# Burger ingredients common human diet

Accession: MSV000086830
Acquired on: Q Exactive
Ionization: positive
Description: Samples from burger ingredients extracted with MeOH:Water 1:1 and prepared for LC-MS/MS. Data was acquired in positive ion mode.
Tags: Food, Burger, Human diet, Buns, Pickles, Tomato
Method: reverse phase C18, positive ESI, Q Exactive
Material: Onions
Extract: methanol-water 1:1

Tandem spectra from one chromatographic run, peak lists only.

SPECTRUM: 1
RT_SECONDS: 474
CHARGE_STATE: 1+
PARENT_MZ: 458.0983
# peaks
99.027; I=45
111.026; I=54
112.034; I=70
113.042; I=203
127.022; I=40
128.029; I=270
130.999; I=58
145.014; I=53
158.994; I=128
161.009; I=64
174.971; I=45
175.978; I=106
192.981; I=1000
282.995; I=454
305.014; I=45
$$$$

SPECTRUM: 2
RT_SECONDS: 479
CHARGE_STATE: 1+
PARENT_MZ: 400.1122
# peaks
74.097; I=271
99.026; I=79
111.026; I=1000
112.035; I=108
113.042; I=203
114.045; I=61
128.029; I=124
130.999; I=74
142.999; I=77
144.007; I=117
145.014; I=72
158.994; I=53
161.010; I=83
174.971; I=732
175.978; I=85
192.981; I=513
282.995; I=468
323.027; I=175
$$$$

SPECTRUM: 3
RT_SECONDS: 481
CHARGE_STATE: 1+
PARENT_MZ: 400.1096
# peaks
74.097; I=353
99.026; I=59
111.026; I=1000
112.034; I=116
113.042; I=158
114.046; I=58
128.029; I=169
130.999; I=51
142.999; I=66
144.006; I=87
145.014; I=76
158.994; I=79
161.009; I=48
174.971; I=742
175.979; I=87
192.981; I=894
282.995; I=642
323.027; I=223
$$$$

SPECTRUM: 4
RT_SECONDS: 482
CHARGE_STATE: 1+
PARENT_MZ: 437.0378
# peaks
111.996; I=176
113.042; I=141
131.053; I=67
144.976; I=58
145.014; I=42
153.035; I=394
169.030; I=75
185.007; I=580
216.959; I=77
216.979; I=1000
217.986; I=167
259.026; I=851
262.872; I=34
306.993; I=658
347.025; I=337
348.033; I=147
361.988; I=39
437.039; I=149
$$$$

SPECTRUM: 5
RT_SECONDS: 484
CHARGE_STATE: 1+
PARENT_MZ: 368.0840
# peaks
99.027; I=32
111.026; I=1000
144.006; I=96
161.009; I=36
174.971; I=592
323.027; I=101
$$$$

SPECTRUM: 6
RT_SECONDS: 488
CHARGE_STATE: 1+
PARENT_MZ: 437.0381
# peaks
111.995; I=176
113.042; I=35
113.108; I=35
144.975; I=57
152.027; I=43
153.035; I=366
169.030; I=43
185.007; I=491
186.015; I=45
216.979; I=657
217.986; I=115
259.026; I=1000
275.019; I=34
306.993; I=453
347.025; I=226
348.032; I=155
437.039; I=225
$$$$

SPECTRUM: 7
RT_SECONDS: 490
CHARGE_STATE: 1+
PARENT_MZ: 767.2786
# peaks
111.996; I=103
144.976; I=38
153.035; I=281
169.030; I=53
185.007; I=542
186.015; I=45
216.979; I=611
217.987; I=136
241.034; I=36
259.026; I=1000
275.020; I=32
306.993; I=421
347.024; I=318
348.032; I=249
353.230; I=130
437.038; I=897
$$$$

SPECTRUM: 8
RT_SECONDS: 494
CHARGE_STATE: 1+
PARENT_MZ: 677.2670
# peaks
111.995; I=107
173.118; I=33
185.007; I=954
257.010; I=284
258.019; I=31
347.024; I=831
353.230; I=1000
$$$$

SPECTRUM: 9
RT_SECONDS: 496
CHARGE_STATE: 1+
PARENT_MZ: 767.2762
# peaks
111.996; I=93
144.976; I=30
153.035; I=219
185.007; I=411
186.015; I=36
216.979; I=1000
217.987; I=82
259.026; I=819
306.993; I=317
347.025; I=490
348.033; I=199
353.230; I=199
437.039; I=818
$$$$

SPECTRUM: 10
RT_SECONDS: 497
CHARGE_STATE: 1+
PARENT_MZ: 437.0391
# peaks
111.996; I=141
113.042; I=31
144.976; I=52
153.035; I=397
169.030; I=48
185.007; I=537
186.014; I=43
216.979; I=913
217.987; I=104
259.026; I=1000
306.993; I=298
347.024; I=354
348.032; I=192
437.038; I=241
$$$$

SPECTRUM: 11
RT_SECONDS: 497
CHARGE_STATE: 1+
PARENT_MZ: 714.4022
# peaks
227.037; I=144
228.045; I=54
244.040; I=59
245.047; I=1000
262.049; I=67
267.068; I=97
331.136; I=59
332.145; I=108
348.142; I=112
349.146; I=512
365.142; I=42
366.149; I=131
367.158; I=427
384.169; I=46
385.168; I=655
398.140; I=148
399.146; I=131
583.037; I=43
$$$$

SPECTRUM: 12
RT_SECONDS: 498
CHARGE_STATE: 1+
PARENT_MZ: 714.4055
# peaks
113.042; I=119
227.038; I=122
244.038; I=93
245.048; I=1000
245.070; I=103
267.068; I=239
273.043; I=75
275.059; I=69
284.072; I=59
332.145; I=83
348.139; I=98
349.147; I=535
366.150; I=139
367.158; I=423
368.227; I=62
385.168; I=741
398.140; I=201
399.148; I=140
$$$$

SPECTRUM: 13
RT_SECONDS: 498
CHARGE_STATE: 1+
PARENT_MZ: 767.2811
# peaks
65.982; I=33
111.996; I=107
125.003; I=37
153.035; I=252
185.007; I=501
216.979; I=768
217.986; I=71
259.026; I=1000
275.022; I=51
282.974; I=39
306.993; I=286
347.025; I=453
348.032; I=253
353.231; I=263
437.039; I=955
439.036; I=45
641.533; I=44
$$$$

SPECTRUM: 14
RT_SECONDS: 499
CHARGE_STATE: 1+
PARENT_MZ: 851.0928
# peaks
113.042; I=48
152.027; I=48
153.035; I=275
169.029; I=55
185.007; I=374
216.979; I=437
217.986; I=58
219.961; I=35
241.034; I=37
259.026; I=1000
306.993; I=195
347.024; I=392
348.032; I=231
437.039; I=853
544.125; I=40
$$$$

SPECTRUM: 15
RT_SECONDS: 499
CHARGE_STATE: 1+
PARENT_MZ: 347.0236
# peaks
81.070; I=39
95.086; I=43
111.995; I=174
121.101; I=62
135.117; I=39
167.107; I=33
185.007; I=1000
216.979; I=37
257.010; I=124
293.212; I=91
347.024; I=163
$$$$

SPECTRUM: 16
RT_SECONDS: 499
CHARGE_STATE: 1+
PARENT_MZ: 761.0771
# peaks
111.996; I=87
113.042; I=58
144.976; I=48
152.027; I=35
153.035; I=314
169.030; I=50
185.007; I=664
186.015; I=56
216.979; I=684
217.987; I=62
257.009; I=35
259.026; I=1000
275.019; I=32
306.993; I=225
347.024; I=712
348.031; I=230
437.039; I=654
$$$$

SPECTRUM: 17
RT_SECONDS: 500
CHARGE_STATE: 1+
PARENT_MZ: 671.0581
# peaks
111.995; I=132
169.029; I=32
185.007; I=1000
257.010; I=145
347.024; I=722
$$$$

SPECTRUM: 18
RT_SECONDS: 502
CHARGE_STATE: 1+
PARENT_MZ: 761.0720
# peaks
111.996; I=197
113.042; I=57
144.975; I=36
152.027; I=33
153.035; I=293
169.030; I=52
185.007; I=720
186.015; I=52
216.979; I=795
217.988; I=67
257.010; I=33
259.026; I=1000
306.993; I=312
347.025; I=676
347.066; I=40
348.032; I=306
437.038; I=849
$$$$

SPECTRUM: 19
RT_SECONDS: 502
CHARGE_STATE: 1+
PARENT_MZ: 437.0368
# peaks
111.996; I=220
144.976; I=41
152.027; I=38
153.035; I=390
169.030; I=55
185.007; I=649
186.015; I=42
216.979; I=1000
217.987; I=91
241.034; I=30
259.026; I=929
306.993; I=359
347.024; I=450
348.032; I=215
437.038; I=248
$$$$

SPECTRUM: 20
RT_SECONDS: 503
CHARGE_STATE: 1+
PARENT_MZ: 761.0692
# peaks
111.996; I=133
113.042; I=91
144.976; I=42
152.027; I=37
153.035; I=327
169.030; I=79
185.007; I=689
186.016; I=36
216.979; I=818
217.986; I=66
257.008; I=41
259.026; I=1000
275.023; I=42
291.970; I=39
306.993; I=442
347.024; I=681
348.032; I=389
437.039; I=820
$$$$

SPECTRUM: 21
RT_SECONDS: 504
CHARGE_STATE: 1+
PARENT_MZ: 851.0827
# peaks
111.995; I=126
144.976; I=38
152.027; I=45
153.035; I=289
169.031; I=53
185.007; I=493
186.015; I=35
216.979; I=630
217.987; I=59
241.033; I=31
259.026; I=911
306.993; I=262
347.024; I=392
348.032; I=275
437.039; I=1000
$$$$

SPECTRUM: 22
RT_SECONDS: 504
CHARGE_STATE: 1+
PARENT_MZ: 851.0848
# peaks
111.996; I=149
152.027; I=39
153.035; I=263
169.030; I=58
185.007; I=399
186.014; I=36
216.979; I=616
217.987; I=60
259.026; I=840
306.993; I=264
347.024; I=365
348.032; I=306
437.038; I=1000
$$$$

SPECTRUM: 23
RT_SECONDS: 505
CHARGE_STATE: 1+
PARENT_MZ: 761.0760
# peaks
111.995; I=208
113.042; I=114
129.038; I=53
132.956; I=61
145.014; I=64
153.035; I=335
185.007; I=805
216.979; I=1000
216.999; I=62
217.987; I=73
236.299; I=61
241.033; I=70
259.026; I=921
306.993; I=245
347.024; I=725
348.033; I=289
437.039; I=865
458.743; I=55
$$$$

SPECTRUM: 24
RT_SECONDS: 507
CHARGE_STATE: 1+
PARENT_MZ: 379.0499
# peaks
111.995; I=260
113.042; I=94
144.976; I=60
152.027; I=66
153.035; I=211
169.029; I=52
185.007; I=1000
192.982; I=50
201.038; I=468
216.979; I=586
217.987; I=216
223.107; I=43
241.033; I=40
248.951; I=59
289.036; I=185
290.044; I=288
306.993; I=609
379.050; I=355
$$$$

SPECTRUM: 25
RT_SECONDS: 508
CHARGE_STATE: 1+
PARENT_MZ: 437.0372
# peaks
111.995; I=123
125.003; I=30
153.035; I=337
169.030; I=48
185.007; I=493
186.014; I=48
216.979; I=689
217.987; I=95
241.034; I=30
259.026; I=1000
306.993; I=243
347.024; I=368
348.032; I=254
437.039; I=295
$$$$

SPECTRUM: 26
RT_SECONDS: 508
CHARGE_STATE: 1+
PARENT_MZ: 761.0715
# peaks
111.995; I=107
113.042; I=45
125.004; I=35
152.027; I=34
153.035; I=273
169.029; I=57
185.007; I=715
186.014; I=47
216.979; I=648
217.987; I=57
257.011; I=45
259.026; I=1000
275.021; I=35
306.993; I=230
347.024; I=676
348.032; I=267
437.039; I=824
$$$$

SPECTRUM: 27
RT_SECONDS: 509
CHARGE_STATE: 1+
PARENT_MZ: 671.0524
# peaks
111.995; I=124
169.030; I=38
185.007; I=1000
257.010; I=143
347.024; I=812
$$$$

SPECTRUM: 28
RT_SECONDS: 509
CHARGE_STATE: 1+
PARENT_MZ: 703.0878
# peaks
111.995; I=153
152.027; I=35
153.034; I=73
169.029; I=44
185.007; I=1000
201.038; I=246
216.979; I=231
217.986; I=83
241.034; I=31
257.010; I=85
289.036; I=80
290.044; I=148
306.993; I=280
347.024; I=571
379.002; I=34
379.051; I=584
$$$$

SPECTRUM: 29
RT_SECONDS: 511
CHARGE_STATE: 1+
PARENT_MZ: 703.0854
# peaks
111.995; I=137
153.035; I=75
169.030; I=34
185.007; I=1000
201.038; I=228
216.979; I=220
217.987; I=63
241.034; I=31
257.010; I=104
289.037; I=82
290.044; I=119
306.993; I=281
347.024; I=604
379.051; I=656
$$$$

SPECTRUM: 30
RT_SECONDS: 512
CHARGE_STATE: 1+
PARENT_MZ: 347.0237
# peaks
111.995; I=151
152.027; I=42
185.007; I=1000
257.010; I=512
347.024; I=213
$$$$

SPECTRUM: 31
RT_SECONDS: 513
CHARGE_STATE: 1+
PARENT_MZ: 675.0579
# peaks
111.995; I=228
185.007; I=1000
186.010; I=54
187.002; I=388
205.013; I=35
257.010; I=429
258.015; I=57
259.005; I=287
260.010; I=40
260.035; I=41
261.004; I=47
347.024; I=493
348.028; I=89
349.018; I=558
349.203; I=39
350.023; I=38
351.022; I=120
351.215; I=262
$$$$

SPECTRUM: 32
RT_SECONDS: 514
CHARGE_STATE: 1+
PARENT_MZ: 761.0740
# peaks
111.995; I=104
153.035; I=245
169.030; I=42
185.007; I=700
216.979; I=1000
217.987; I=54
241.033; I=35
257.011; I=92
259.026; I=589
306.993; I=286
347.024; I=967
348.032; I=122
437.038; I=708
437.097; I=38
$$$$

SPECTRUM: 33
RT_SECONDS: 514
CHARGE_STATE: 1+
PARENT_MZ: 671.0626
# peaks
111.996; I=133
152.027; I=39
169.030; I=31
185.007; I=979
257.010; I=751
258.019; I=32
347.024; I=1000
$$$$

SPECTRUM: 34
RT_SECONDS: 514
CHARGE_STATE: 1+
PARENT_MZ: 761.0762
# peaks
111.995; I=121
113.042; I=56
144.975; I=35
152.027; I=39
153.035; I=186
169.030; I=37
185.007; I=781
186.015; I=45
216.979; I=1000
217.987; I=63
241.034; I=40
257.011; I=76
259.026; I=608
306.993; I=298
347.024; I=993
347.067; I=52
348.032; I=188
437.038; I=839
$$$$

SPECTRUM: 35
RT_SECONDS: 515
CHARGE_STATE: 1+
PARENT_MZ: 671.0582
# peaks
111.996; I=94
113.042; I=31
169.029; I=45
185.007; I=895
257.010; I=571
258.017; I=50
347.024; I=1000
$$$$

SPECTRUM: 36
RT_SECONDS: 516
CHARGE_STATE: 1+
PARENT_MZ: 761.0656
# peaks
78.114; I=44
103.080; I=42
111.996; I=144
113.043; I=59
135.125; I=44
153.035; I=226
185.007; I=940
216.979; I=968
217.987; I=103
257.010; I=112
259.027; I=531
306.993; I=344
347.025; I=1000
348.032; I=206
367.691; I=50
437.039; I=982
468.733; I=52
538.147; I=58
$$$$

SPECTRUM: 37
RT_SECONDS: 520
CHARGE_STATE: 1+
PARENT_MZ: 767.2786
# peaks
111.995; I=111
153.035; I=143
185.007; I=299
216.979; I=1000
217.986; I=35
259.026; I=474
306.993; I=176
347.025; I=974
348.032; I=152
353.231; I=143
437.039; I=684
$$$$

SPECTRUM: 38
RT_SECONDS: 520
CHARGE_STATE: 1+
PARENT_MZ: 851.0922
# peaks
88.039; I=32
111.995; I=99
153.035; I=151
169.030; I=36
185.007; I=275
216.979; I=929
259.026; I=465
293.211; I=48
306.993; I=163
347.024; I=1000
348.032; I=171
437.039; I=755
$$$$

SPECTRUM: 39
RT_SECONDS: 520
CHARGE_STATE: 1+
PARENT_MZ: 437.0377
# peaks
111.995; I=100
153.035; I=148
169.030; I=31
185.007; I=277
216.979; I=1000
217.987; I=38
259.026; I=415
306.993; I=131
347.024; I=659
348.032; I=128
437.039; I=145
$$$$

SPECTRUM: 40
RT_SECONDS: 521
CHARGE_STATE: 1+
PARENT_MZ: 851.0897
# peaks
111.996; I=48
153.035; I=177
178.054; I=33
185.007; I=237
186.014; I=30
216.979; I=990
217.986; I=43
259.026; I=497
293.212; I=43
306.993; I=102
347.024; I=1000
347.067; I=49
348.031; I=155
437.038; I=671
$$$$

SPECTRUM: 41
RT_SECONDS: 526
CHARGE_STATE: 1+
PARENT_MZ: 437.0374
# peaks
111.995; I=98
153.035; I=180
185.007; I=354
216.979; I=1000
217.987; I=35
259.026; I=352
306.993; I=155
347.024; I=676
348.032; I=115
437.037; I=119
$$$$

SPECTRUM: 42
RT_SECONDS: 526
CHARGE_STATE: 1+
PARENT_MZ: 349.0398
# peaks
111.995; I=356
128.980; I=67
144.975; I=189
152.027; I=33
153.035; I=146
169.030; I=53
185.007; I=1000
218.994; I=89
259.026; I=173
260.034; I=207
275.021; I=50
349.040; I=400
$$$$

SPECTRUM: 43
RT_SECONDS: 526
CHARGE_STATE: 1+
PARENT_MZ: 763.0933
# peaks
111.996; I=131
113.042; I=44
128.917; I=40
153.035; I=102
169.029; I=54
185.007; I=729
216.979; I=1000
226.925; I=55
259.026; I=488
260.034; I=142
260.861; I=43
306.992; I=130
347.024; I=949
348.033; I=155
349.040; I=709
407.000; I=39
437.039; I=651
694.419; I=43
$$$$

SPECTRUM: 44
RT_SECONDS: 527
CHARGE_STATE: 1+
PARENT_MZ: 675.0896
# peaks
111.995; I=236
153.035; I=32
169.030; I=33
185.007; I=663
259.026; I=136
260.034; I=210
349.040; I=1000
$$$$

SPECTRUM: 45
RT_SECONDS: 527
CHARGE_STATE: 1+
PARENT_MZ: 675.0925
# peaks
111.996; I=244
144.975; I=42
153.035; I=43
169.030; I=50
185.007; I=682
259.026; I=142
260.034; I=174
349.040; I=1000
$$$$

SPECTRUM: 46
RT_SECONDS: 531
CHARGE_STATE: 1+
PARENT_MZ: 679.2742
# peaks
185.007; I=79
259.026; I=229
349.041; I=196
351.214; I=52
353.230; I=1000
$$$$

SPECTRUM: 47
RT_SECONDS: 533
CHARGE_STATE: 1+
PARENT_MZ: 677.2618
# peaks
111.995; I=72
185.007; I=518
187.003; I=67
257.010; I=126
258.018; I=31
347.024; I=451
349.025; I=44
353.230; I=1000
$$$$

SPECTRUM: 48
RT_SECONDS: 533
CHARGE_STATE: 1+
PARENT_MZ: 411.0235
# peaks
65.039; I=43
69.070; I=232
99.026; I=46
111.026; I=56
112.034; I=37
113.042; I=38
126.014; I=41
127.021; I=39
128.029; I=376
129.037; I=71
130.999; I=66
144.006; I=35
158.994; I=128
175.979; I=64
176.986; I=61
192.981; I=1000
321.011; I=56
$$$$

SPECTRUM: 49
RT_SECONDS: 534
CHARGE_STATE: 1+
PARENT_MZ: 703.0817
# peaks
111.996; I=182
152.027; I=45
153.034; I=87
169.029; I=46
185.007; I=939
201.038; I=277
216.979; I=1000
217.987; I=123
234.990; I=31
241.033; I=39
257.010; I=100
289.036; I=534
290.045; I=246
306.993; I=472
347.024; I=369
379.051; I=923
$$$$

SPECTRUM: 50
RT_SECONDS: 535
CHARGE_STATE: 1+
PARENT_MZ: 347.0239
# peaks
111.995; I=139
169.030; I=38
185.007; I=1000
257.010; I=216
347.024; I=172
$$$$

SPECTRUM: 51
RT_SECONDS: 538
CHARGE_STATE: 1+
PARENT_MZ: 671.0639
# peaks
111.996; I=97
169.030; I=43
185.007; I=1000
257.010; I=309
258.019; I=32
347.024; I=826
$$$$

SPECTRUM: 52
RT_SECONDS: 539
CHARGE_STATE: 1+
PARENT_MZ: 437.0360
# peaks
111.995; I=36
153.034; I=67
185.007; I=141
216.979; I=1000
259.026; I=154
306.994; I=89
347.025; I=343
348.033; I=48
437.038; I=35
$$$$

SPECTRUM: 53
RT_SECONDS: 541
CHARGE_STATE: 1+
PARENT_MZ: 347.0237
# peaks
83.086; I=44
95.086; I=32
96.995; I=38
104.983; I=53
111.995; I=183
113.042; I=62
125.132; I=36
129.037; I=34
136.955; I=44
152.027; I=42
163.079; I=40
175.025; I=49
185.007; I=1000
203.018; I=49
241.033; I=34
257.010; I=315
329.172; I=61
347.027; I=177
$$$$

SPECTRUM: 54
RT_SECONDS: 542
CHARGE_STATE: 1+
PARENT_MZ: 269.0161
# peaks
101.042; I=33
104.983; I=70
111.026; I=90
112.034; I=69
113.042; I=1000
129.037; I=95
142.999; I=37
144.006; I=213
161.009; I=45
269.016; I=100
$$$$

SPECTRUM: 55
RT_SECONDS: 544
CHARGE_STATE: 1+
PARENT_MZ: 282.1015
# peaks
61.011; I=75
69.070; I=41
73.011; I=145
83.086; I=162
87.026; I=101
101.042; I=148
104.059; I=40
104.983; I=1000
113.042; I=414
114.050; I=48
147.030; I=832
163.025; I=167
165.147; I=67
230.760; I=33
$$$$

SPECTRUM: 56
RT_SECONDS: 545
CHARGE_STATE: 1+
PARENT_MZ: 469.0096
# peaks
59.061; I=35
111.027; I=35
111.995; I=88
153.035; I=56
185.007; I=1000
216.980; I=53
217.987; I=188
248.951; I=269
273.006; I=40
306.994; I=37
338.965; I=357
378.999; I=52
469.012; I=94
$$$$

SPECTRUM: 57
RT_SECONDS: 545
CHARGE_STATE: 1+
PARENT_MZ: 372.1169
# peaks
69.070; I=258
73.011; I=77
97.065; I=43
101.042; I=158
104.983; I=75
106.998; I=58
113.042; I=1000
129.037; I=112
131.053; I=279
145.014; I=151
147.030; I=51
163.025; I=496
179.002; I=72
219.033; I=76
235.028; I=65
237.044; I=131
$$$$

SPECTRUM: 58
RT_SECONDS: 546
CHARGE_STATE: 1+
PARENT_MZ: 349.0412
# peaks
113.003; I=86
113.042; I=51
128.980; I=375
131.053; I=56
144.975; I=1000
153.035; I=503
185.008; I=50
186.016; I=43
196.142; I=34
202.009; I=67
218.995; I=495
259.028; I=61
275.021; I=281
349.040; I=345
$$$$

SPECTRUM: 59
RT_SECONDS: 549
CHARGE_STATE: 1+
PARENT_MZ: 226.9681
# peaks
69.070; I=36
111.026; I=71
112.034; I=110
113.042; I=1000
129.037; I=50
130.045; I=54
144.007; I=161
209.153; I=31
226.969; I=113
$$$$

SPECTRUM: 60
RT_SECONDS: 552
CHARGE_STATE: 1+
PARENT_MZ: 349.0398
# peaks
111.995; I=364
152.027; I=33
169.030; I=54
185.007; I=1000
187.022; I=35
225.110; I=41
259.026; I=348
260.034; I=226
349.040; I=325
$$$$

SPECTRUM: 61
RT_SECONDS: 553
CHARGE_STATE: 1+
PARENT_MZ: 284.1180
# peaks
61.011; I=59
73.011; I=233
83.086; I=109
87.026; I=85
101.042; I=141
104.983; I=1000
113.042; I=95
147.030; I=635
165.041; I=649
$$$$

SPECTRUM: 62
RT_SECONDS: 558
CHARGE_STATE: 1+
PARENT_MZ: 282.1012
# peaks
58.996; I=34
61.011; I=40
73.011; I=115
83.086; I=46
89.006; I=34
101.042; I=60
104.983; I=1000
113.042; I=399
114.050; I=33
147.030; I=600
163.025; I=147
$$$$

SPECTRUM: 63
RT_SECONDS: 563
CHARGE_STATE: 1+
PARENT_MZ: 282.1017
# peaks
58.996; I=39
61.011; I=49
73.011; I=135
83.086; I=134
87.027; I=92
101.042; I=134
104.983; I=1000
113.042; I=378
114.050; I=61
147.030; I=669
163.025; I=162
$$$$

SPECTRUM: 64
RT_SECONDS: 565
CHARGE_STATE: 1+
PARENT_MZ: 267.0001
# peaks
69.071; I=35
73.011; I=77
91.054; I=39
101.042; I=40
104.983; I=37
111.026; I=59
112.034; I=49
113.042; I=1000
129.037; I=145
136.955; I=54
142.998; I=34
144.007; I=110
145.015; I=34
153.074; I=48
161.009; I=48
171.030; I=50
186.053; I=60
267.001; I=40
$$$$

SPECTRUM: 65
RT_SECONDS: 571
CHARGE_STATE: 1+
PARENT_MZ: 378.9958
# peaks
69.070; I=45
95.086; I=36
97.101; I=34
111.996; I=355
113.042; I=30
121.101; I=31
151.019; I=108
153.035; I=69
185.007; I=1000
215.972; I=36
216.979; I=885
241.033; I=290
288.983; I=96
303.305; I=30
305.985; I=344
321.316; I=33
338.341; I=143
378.996; I=143
$$$$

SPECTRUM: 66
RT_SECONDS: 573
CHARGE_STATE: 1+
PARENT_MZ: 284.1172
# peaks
61.011; I=49
73.011; I=219
83.086; I=116
87.026; I=89
101.042; I=139
104.983; I=1000
113.042; I=103
147.030; I=640
165.041; I=609
167.086; I=162
$$$$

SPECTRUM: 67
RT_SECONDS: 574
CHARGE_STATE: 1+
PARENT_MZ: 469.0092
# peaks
111.995; I=54
153.035; I=35
182.991; I=34
185.007; I=898
216.979; I=39
217.987; I=213
248.951; I=1000
338.965; I=219
378.997; I=374
$$$$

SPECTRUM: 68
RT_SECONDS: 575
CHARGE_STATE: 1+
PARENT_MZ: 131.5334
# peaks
78.999; I=43
88.004; I=1000
97.010; I=392
111.020; I=71
115.964; I=287
116.972; I=38
$$$$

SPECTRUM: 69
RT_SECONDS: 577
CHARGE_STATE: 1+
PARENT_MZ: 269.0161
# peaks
101.042; I=33
104.983; I=73
111.026; I=84
112.034; I=53
113.042; I=1000
129.037; I=116
142.998; I=40
144.006; I=183
161.009; I=40
269.016; I=57
$$$$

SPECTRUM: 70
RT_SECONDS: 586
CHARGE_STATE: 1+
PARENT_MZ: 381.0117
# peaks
97.065; I=61
111.995; I=245
113.042; I=47
153.036; I=34
185.007; I=1000
217.987; I=150
221.165; I=30
222.169; I=69
250.967; I=133
290.999; I=120
381.013; I=180
$$$$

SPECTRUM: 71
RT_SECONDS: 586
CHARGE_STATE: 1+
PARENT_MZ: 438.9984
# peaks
113.042; I=45
153.019; I=32
183.965; I=77
184.973; I=379
300.027; I=151
316.005; I=53
317.012; I=1000
334.014; I=63
341.066; I=61
364.979; I=141
$$$$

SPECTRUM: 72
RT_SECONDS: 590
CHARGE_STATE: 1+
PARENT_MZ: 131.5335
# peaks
78.999; I=50
87.004; I=35
88.004; I=1000
97.010; I=382
111.020; I=59
115.964; I=272
116.972; I=36
$$$$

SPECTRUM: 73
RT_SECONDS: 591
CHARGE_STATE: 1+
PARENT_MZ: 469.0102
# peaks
53.066; I=36
108.087; I=32
111.995; I=42
113.042; I=147
153.035; I=44
177.791; I=44
185.007; I=628
217.987; I=190
248.951; I=1000
249.957; I=35
279.267; I=36
338.966; I=236
378.998; I=340
379.044; I=47
379.062; I=35
469.008; I=46
$$$$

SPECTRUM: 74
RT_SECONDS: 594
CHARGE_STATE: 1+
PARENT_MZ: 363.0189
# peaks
73.011; I=69
99.060; I=69
111.026; I=99
113.042; I=209
115.038; I=117
129.037; I=147
142.999; I=407
161.966; I=69
169.029; I=822
257.029; I=149
258.035; I=106
363.020; I=1000
$$$$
